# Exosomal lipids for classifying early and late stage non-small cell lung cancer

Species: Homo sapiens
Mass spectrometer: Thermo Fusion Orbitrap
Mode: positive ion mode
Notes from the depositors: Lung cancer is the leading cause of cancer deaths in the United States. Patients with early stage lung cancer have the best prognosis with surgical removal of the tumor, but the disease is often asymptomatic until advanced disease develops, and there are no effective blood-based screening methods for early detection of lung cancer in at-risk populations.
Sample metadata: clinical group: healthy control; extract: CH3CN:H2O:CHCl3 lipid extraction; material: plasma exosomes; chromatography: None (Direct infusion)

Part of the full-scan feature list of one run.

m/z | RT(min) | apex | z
600.886 | 1.14 | 2.5e4 | -
904.831 | 1.23 | 3.0e4 | -
227.955 | 1.32 | 2.5e4 | -
1216.104 | 1.41 | 4.7e4 | -
711.548 | 1.41 | 2.4e4 | -
713.422 | 1.41 | 2.2e4 | -
195.174 | 1.41 | 2.1e4 | -
896.719 | 1.50 | 2.6e4 | -
1216.240 | 1.59 | 2.9e4 | -
844.739 | 1.59 | 2.7e4 | -
1216.071 | 1.59 | 2.6e4 | -
776.807 | 1.59 | 2.4e4 | -
786.601 | 1.68 | 3.9e5 | -
277.216 | 1.68 | 2.6e4 | -
682.640 | 1.68 | 2.6e4 | -
811.561 | 1.68 | 2.6e4 | -
602.098 | 1.68 | 2.2e4 | -
357.067 | 1.77 | 2.6e4 | -
187.133 | 1.77 | 2.4e4 | -
752.749 | 1.86 | 4.8e4 | -
781.555 | 1.86 | 3.0e4 | -
293.209 | 1.86 | 2.1e4 | -
669.180 | 1.95 | 2.7e4 | -
464.149 | 1.95 | 2.4e4 | -
225.112 | 2.22 | 2.6e4 | -
627.612 | 2.22 | 2.0e4 | -
851.710 | 2.31 | 2.1e4 | -
702.645 | 2.40 | 3.3e4 | -
881.757 | 2.49 | 6.0e4 | -
694.495 | 2.49 | 3.4e4 | -
713.422 | 2.49 | 2.4e4 | -
878.817 | 2.49 | 2.3e4 | -
600.886 | 2.49 | 2.1e4 | -
786.601 | 2.76 | 3.3e5 | -
784.585 | 2.76 | 2.1e5 | -
900.801 | 2.76 | 1.3e5 | -
902.817 | 2.76 | 7.9e4 | -
597.092 | 2.76 | 3.6e4 | -
759.587 | 2.76 | 3.0e4 | -
460.254 | 2.76 | 2.7e4 | -
